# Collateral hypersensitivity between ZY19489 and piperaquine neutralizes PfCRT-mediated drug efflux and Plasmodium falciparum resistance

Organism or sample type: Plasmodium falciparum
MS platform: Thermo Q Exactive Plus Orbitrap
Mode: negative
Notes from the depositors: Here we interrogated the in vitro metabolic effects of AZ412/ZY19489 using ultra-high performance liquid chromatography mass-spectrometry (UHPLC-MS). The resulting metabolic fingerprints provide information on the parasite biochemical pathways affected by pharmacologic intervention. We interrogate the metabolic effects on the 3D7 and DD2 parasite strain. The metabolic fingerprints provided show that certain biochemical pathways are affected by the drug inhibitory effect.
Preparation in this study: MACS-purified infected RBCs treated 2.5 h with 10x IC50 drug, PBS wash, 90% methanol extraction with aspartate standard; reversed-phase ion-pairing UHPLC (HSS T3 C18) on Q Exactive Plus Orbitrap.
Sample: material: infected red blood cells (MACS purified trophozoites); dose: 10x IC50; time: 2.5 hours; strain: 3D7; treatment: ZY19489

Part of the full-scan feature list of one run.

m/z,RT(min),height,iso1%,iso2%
121.030,0.06,9.9e5,-,-
121.030,0.10,8.6e5,-,-
143.108,0.10,8.5e5,-,-
159.103,0.11,1.4e6,-,-
87.045,0.15,3.9e6,-,-
141.092,0.16,1.1e6,-,-
156.103,0.16,9.9e5,-,-
157.087,0.16,7.6e5,-,-
87.045,0.19,3.2e6,-,-
87.045,0.21,3.6e6,-,-
141.092,0.21,1.0e6,-,-
87.045,0.23,3.5e6,-,-
157.124,0.26,3.4e6,-,-
141.017,0.26,1.1e6,-,-
143.108,0.26,7.9e5,-,-
121.030,0.27,8.4e5,-,-
121.030,0.30,8.5e5,-,-
87.045,0.32,3.9e6,-,-
143.108,0.32,7.4e5,-,-
87.045,0.37,3.6e6,-,-
87.045,0.51,3.5e6,-,-
143.108,0.52,7.5e5,-,-
159.103,0.72,1.4e6,-,-
157.124,0.86,3.3e6,-,-
141.017,0.86,2.7e6,-,-
87.045,0.88,2.9e6,-,-
87.045,0.96,2.3e6,-,-
157.124,0.98,3.0e6,-,-
141.017,1.01,2.3e7,-,-
157.124,1.10,3.1e6,-,-
141.017,1.16,3.3e7,0,1
223.020,1.16,7.2e6,7,1
305.024,1.16,6.4e6,9,1
387.027,1.16,3.8e6,10,2
469.030,1.16,1.9e6,13,3
320.998,1.16,1.4e6,9,7
551.033,1.16,1.3e6,16,3
403.001,1.16,1.2e6,10,7
485.004,1.16,8.7e5,12,6
567.007,1.16,7.5e5,14,6
633.037,1.16,6.8e5,19,4
87.045,1.17,4.1e6,-,-
142.020,1.17,1.5e6,2,-
156.991,1.17,1.3e6,-,-
157.124,1.18,3.2e6,-,-
156.103,1.18,9.2e5,-,-
131.046,1.29,7.8e5,5,-
157.124,1.30,3.1e6,-,-
145.062,1.33,2.0e6,7,1
383.162,1.33,7.0e5,13,3
237.092,1.35,4.2e7,8,4
475.191,1.35,5.2e6,15,7
417.156,1.37,5.3e6,14,5
419.171,1.38,6.6e6,14,4
181.072,1.40,6.9e6,7,1
179.056,1.40,3.4e6,7,2
239.078,1.40,1.9e6,10,2
114.056,1.47,9.3e5,6,-
87.045,1.48,3.2e6,-,-
195.088,1.52,8.0e5,8,-
141.017,1.54,1.7e6,-,-
116.072,1.58,7.0e5,-,-
242.080,1.59,2.4e6,-,-
140.012,1.59,1.4e6,-,-
87.045,1.61,3.2e6,-,-
87.045,1.64,3.3e6,-,-
157.124,1.64,3.1e6,-,-
141.017,1.66,1.2e6,-,-
157.124,1.68,3.1e6,-,-
87.045,1.86,3.0e6,-,-
87.045,1.88,3.1e6,-,-
87.045,1.93,3.4e6,-,-
157.124,1.97,3.2e6,-,-
157.124,2.02,3.2e6,-,-
87.045,2.03,3.5e6,-,-
87.045,2.13,3.4e6,-,-
157.124,2.19,3.1e6,-,-
87.045,2.19,3.0e6,-,-
157.124,2.33,3.1e6,-,-
87.045,2.36,3.2e6,-,-
157.124,2.36,3.2e6,-,-
87.045,2.58,2.8e6,-,-
157.124,2.66,3.3e6,-,-
130.088,2.66,1.5e6,-,-
130.088,2.71,1.6e6,-,-
87.045,2.79,3.2e6,-,-
87.045,2.86,3.1e6,-,-
87.045,2.90,3.1e6,-,-
130.088,2.90,1.6e6,10,1
157.124,2.97,3.2e6,-,-
87.045,3.03,2.6e6,-,-
180.067,3.04,6.8e5,11,-
157.124,3.09,3.2e6,-,-
135.032,3.25,9.4e5,6,-
157.124,3.29,3.3e6,-,-
157.124,3.35,3.1e6,-,-
157.124,3.41,3.2e6,-,-
146.046,3.44,2.4e6,-,-
87.045,3.45,3.1e6,-,-
146.046,3.48,6.5e6,-,-
146.046,3.52,1.2e7,-,-
146.046,3.53,1.6e7,-,-
157.124,3.53,2.9e6,-,-
146.046,3.59,2.1e7,0,1
157.124,3.59,3.0e6,-,-
147.049,3.59,1.2e6,15,-
315.082,3.62,7.0e5,10,-
146.046,3.65,1.7e7,-,-
87.045,3.69,2.5e6,-,-
157.124,3.77,3.2e6,-,-
87.045,3.77,2.9e6,-,-
87.045,3.82,2.5e6,-,-
87.045,3.90,2.8e6,-,-
157.124,4.04,3.2e6,-,-
87.045,4.04,2.7e6,-,-
132.030,4.10,1.6e6,-,-
132.030,4.13,2.5e6,-,-
132.030,4.21,2.9e6,5,-
157.124,4.22,3.0e6,-,-
87.045,4.26,2.7e6,-,-
157.124,4.29,3.1e6,-,-
87.045,4.32,2.4e6,-,-
157.124,4.35,3.3e6,-,-
87.045,4.49,2.6e6,-,-
87.045,4.52,2.4e6,-,-
87.045,4.57,2.8e6,-,-
157.124,4.59,3.0e6,-,-
157.124,4.71,3.3e6,-,-
87.045,4.96,2.7e6,-,-
157.087,5.06,7.7e5,-,-
157.124,5.08,3.4e6,-,-
157.124,5.16,3.3e6,-,-
157.124,5.24,3.3e6,-,-
157.124,5.38,3.3e6,-,-
157.124,5.46,3.2e6,-,-
157.124,5.53,3.5e6,-,-
157.124,5.63,3.6e6,-,-
157.124,5.73,3.2e6,-,-
157.124,5.79,3.5e6,-,-
157.124,5.94,3.4e6,-,-
87.045,6.06,2.1e6,-,-
87.045,6.14,2.2e6,-,-
157.124,6.29,3.0e6,-,-
157.124,6.41,2.8e6,-,-
87.045,6.41,2.3e6,-,-
87.045,6.43,2.3e6,-,-
164.072,6.50,1.1e6,-,-
87.045,6.53,2.1e6,-,-
157.124,6.55,2.8e6,-,-
164.072,6.58,1.9e6,10,-
87.045,6.65,1.9e6,-,-
87.045,6.72,1.7e6,-,-
141.017,6.73,1.3e6,-,-
157.124,6.75,2.8e6,-,-
195.051,6.77,1.1e6,6,1
157.124,6.79,2.9e6,-,-
157.124,6.87,2.6e6,-,-
87.045,6.89,1.9e6,-,-
141.017,6.89,1.7e6,-,-
445.054,6.90,1.0e6,10,2
157.124,6.97,2.7e6,-,-
157.124,7.07,2.8e6,-,-
141.017,7.11,1.9e6,-,-
87.045,7.14,1.8e6,-,-
141.017,7.15,2.0e6,5,1
217.003,7.15,9.0e5,7,2
96.970,7.19,7.1e5,-,-
157.124,7.21,2.5e6,-,-
96.970,7.23,4.4e6,-,-
96.970,7.24,6.9e6,-,-
96.970,7.26,1.3e7,-,-
87.045,7.27,1.8e6,-,-
96.970,7.28,2.1e7,-,-
140.977,7.31,9.8e5,-,-
96.970,7.32,3.8e7,0,1
488.878,7.32,1.8e6,-,-
194.947,7.33,4.0e7,0,2
292.924,7.33,2.2e7,0,3
176.936,7.33,8.8e6,0,2
390.901,7.33,6.1e6,1,-
586.855,7.34,7.5e5,-,-
96.970,7.35,3.7e7,0,1
96.970,7.38,4.2e7,-,-
87.045,7.38,2.2e6,-,-
196.895,7.38,1.4e6,-,-
116.929,7.38,1.3e6,-,-
140.977,7.38,1.1e6,-,-
160.936,7.39,7.2e5,-,-
141.017,7.47,1.1e6,-,-
87.045,7.50,1.8e6,-,-
259.023,7.52,3.0e6,7,2
357.000,7.52,1.0e6,7,3
157.124,7.53,2.2e6,-,-
87.045,7.60,2.2e6,-,-
141.017,7.61,1.6e6,-,-
141.017,7.63,1.9e6,-,-
89.024,7.66,1.0e6,-,-
157.124,7.67,2.1e6,-,-
141.017,7.68,2.2e6,5,-
289.034,7.73,1.5e6,8,2
134.895,7.75,8.5e5,-,-
197.808,7.76,1.1e6,3,46
195.811,7.76,8.7e5,3,-
96.970,7.76,8.1e5,-,-
146.046,7.76,7.4e5,6,-
87.045,7.83,1.6e6,-,-
200.098,7.84,2.0e6,9,68
256.161,7.85,1.2e6,14,68
89.024,7.90,5.2e6,-,-
87.045,7.90,1.7e6,-,-
89.024,7.92,1.5e7,-,-
115.021,7.92,6.8e5,-,-
171.007,7.93,1.8e6,3,1
137.023,7.93,1.2e6,3,-
187.042,7.95,2.4e6,7,1
115.021,7.95,1.1e6,4,-
90.028,7.95,7.8e5,-,-
89.024,7.96,2.3e7,0,1
135.027,7.96,1.5e6,3,-
201.038,7.96,6.6e5,7,22
89.024,7.98,2.1e7,0,1
141.017,7.99,1.7e6,-,-
87.045,8.01,2.3e6,-,-
141.017,8.06,2.2e6,-,-
128.036,8.06,1.9e6,7,1
87.045,8.10,2.3e6,-,-
141.017,8.13,2.5e6,-,-
141.017,8.22,2.9e6,-,-
159.103,8.22,1.6e6,-,-
157.087,8.22,7.7e5,-,-
87.045,8.28,2.3e6,-,-
141.017,8.29,3.0e6,-,-
157.124,8.30,2.3e6,-,-
157.124,8.37,2.4e6,-,-
89.024,8.38,1.4e6,-,-
157.124,8.41,2.5e6,-,-
89.024,8.45,1.3e6,-,-
121.030,8.49,1.2e6,-,-
141.017,8.51,3.2e6,-,-
141.017,8.58,3.1e6,-,-
157.124,8.58,2.5e6,-,-
141.017,8.74,3.1e6,-,-
157.124,8.78,2.5e6,-,-
89.024,8.78,1.1e6,-,-
87.045,8.84,2.7e6,-,-
141.017,8.86,3.1e6,-,-
87.045,8.89,3.1e6,-,-
157.124,8.96,2.5e6,-,-
141.017,8.97,3.3e6,-,-
89.024,9.00,9.1e5,-,-
89.024,9.08,9.0e5,-,-
157.124,9.10,2.6e6,-,-
141.017,9.25,3.1e6,-,-
87.045,9.25,2.6e6,-,-
157.124,9.26,2.5e6,-,-
141.017,9.28,3.0e6,-,-
87.045,9.32,3.0e6,-,-
157.124,9.33,2.6e6,-,-
87.045,9.34,2.6e6,-,-
87.045,9.40,2.6e6,-,-
87.045,9.46,2.9e6,-,-
157.124,9.47,2.6e6,-,-
141.017,9.50,3.0e6,-,-
157.124,9.51,2.6e6,-,-
157.124,9.63,1.9e6,-,-
141.017,9.64,1.4e6,-,-
141.017,9.79,1.2e6,-,-
662.104,9.86,3.6e6,24,5
159.103,10.00,8.3e5,-,-
141.017,10.05,1.2e6,-,-
141.017,10.11,1.3e6,-,-
141.017,10.19,1.3e6,-,-
157.124,10.24,1.6e6,-,-
141.017,10.25,1.3e6,-,-
159.103,10.25,8.9e5,-,-
159.103,10.34,8.6e5,-,-
141.017,10.40,1.3e6,-,-
159.103,10.41,8.9e5,-,-
159.103,10.58,9.2e5,-,-
141.017,10.62,1.2e6,-,-
141.017,10.68,1.4e6,-,-
214.182,10.82,8.4e5,-,-
141.017,10.87,1.3e6,-,-
214.182,10.89,8.2e5,-,-
157.124,10.94,1.5e6,-,-
159.103,10.94,1.0e6,-,-
214.182,10.94,8.1e5,-,-
141.017,10.96,1.4e6,-,-
214.182,11.06,7.1e5,-,-
141.017,11.07,1.5e6,-,-
347.041,11.21,8.4e5,11,2
157.124,11.26,1.5e6,-,-
255.234,11.35,6.6e5,-,-
157.124,11.36,1.6e6,-,-
141.017,11.36,1.5e6,-,-
171.103,11.36,6.7e5,-,-
141.017,11.46,1.5e6,-,-
157.124,11.47,1.6e6,-,-
159.103,11.47,1.1e6,-,-
317.059,11.53,1.0e6,10,4
214.182,11.57,8.1e5,-,-
141.017,11.65,1.7e6,-,-
202.988,11.70,7.3e5,-,-
157.124,11.71,1.4e6,-,-
217.004,11.73,2.6e6,7,1
141.017,11.80,1.3e6,-,-
117.020,11.82,1.6e6,-,-
141.017,11.85,1.5e6,-,-
157.124,11.85,1.5e6,-,-
159.103,11.85,9.5e5,-,-
117.020,11.86,1.6e6,4,1
157.124,11.90,1.3e6,-,-
141.017,11.95,1.4e6,-,-
141.017,11.97,1.5e6,-,-
157.124,11.97,1.4e6,-,-
141.017,12.13,1.5e6,-,-
233.104,12.13,8.0e5,12,1
157.124,12.15,1.4e6,-,-
157.124,12.26,1.4e6,-,-
141.017,12.32,1.4e6,-,-
157.124,12.34,1.4e6,-,-
159.103,12.36,1.1e6,-,-
159.103,12.55,1.1e6,-,-
157.124,12.68,1.3e6,-,-
218.140,12.68,1.1e6,-,-
157.124,12.75,1.4e6,-,-
141.017,12.85,1.5e6,-,-
157.124,12.86,1.3e6,-,-
159.103,12.90,1.2e6,-,-
171.103,12.90,6.9e5,-,-
191.093,12.94,6.8e5,-,-
141.017,13.02,1.6e6,-,-
159.103,13.02,1.2e6,-,-
133.015,13.04,1.1e6,-,-
157.124,13.06,1.3e6,-,-
191.093,13.07,1.2e6,9,1
133.015,13.11,6.6e6,5,1
133.015,13.13,7.1e6,5,1
247.025,13.13,7.8e5,5,11
159.103,13.22,1.2e6,-,-
141.017,13.23,1.6e6,-,-
157.124,13.23,1.2e6,-,-
214.182,13.26,7.5e5,-,-
157.124,13.29,1.2e6,-,-
214.182,13.32,7.9e5,-,-
218.140,13.33,7.7e5,-,-
214.182,13.36,8.1e5,-,-
611.147,13.37,4.5e6,24,7
261.073,13.38,7.0e5,10,-
157.124,13.42,1.2e6,-,-
214.182,13.43,8.2e5,-,-
141.017,13.46,1.9e6,-,-
159.103,13.48,1.2e6,-,-
218.140,13.50,7.7e5,-,-
217.004,13.50,7.1e5,-,-
145.015,13.52,1.4e6,-,-
174.957,13.56,7.8e5,-,-
145.015,13.57,3.5e6,6,1
217.004,13.60,6.5e5,-,-
141.017,13.62,1.5e6,-,-
217.004,13.66,7.3e5,-,-
191.093,13.75,3.3e6,9,1
159.103,13.77,1.3e6,-,-
157.124,13.77,1.3e6,-,-
217.004,13.77,7.3e5,-,-
171.103,13.77,6.7e5,-,-
157.087,13.77,6.6e5,-,-
218.140,13.78,8.2e5,12,-
217.004,13.83,6.7e5,-,-
565.050,13.86,1.9e6,17,4
218.140,13.89,7.6e5,-,-
174.957,13.91,8.5e6,-,-
338.990,13.92,1.5e6,7,3
606.076,13.92,1.1e6,17,4
191.093,13.92,8.0e5,-,-
218.140,13.92,7.6e5,-,-
156.946,13.93,3.9e6,-,-
210.983,13.95,7.9e5,-,-
370.980,13.96,8.0e5,9,-
360.951,13.97,4.1e6,5,3
374.880,13.97,2.3e6,-,-
200.954,13.97,1.7e6,-,-
550.844,13.97,1.1e6,5,4
175.960,13.98,1.2e6,-,-
726.809,13.98,7.6e5,7,5
534.872,13.98,7.5e5,-,-
174.957,13.99,1.1e8,0,1
350.922,13.99,5.5e7,3,2
526.886,13.99,2.4e7,4,3
156.946,13.99,1.3e7,1,1
702.851,13.99,6.6e6,6,4
790.833,13.99,7.4e5,15,-
878.816,14.00,1.2e6,10,4
358.907,14.02,2.4e6,-,-
191.020,14.09,8.5e5,7,-
403.833,14.10,7.5e5,3,3
214.182,14.12,7.1e5,-,-
191.020,14.13,8.3e5,-,-
174.957,14.18,4.4e7,-,-
214.182,14.22,1.2e6,-,-
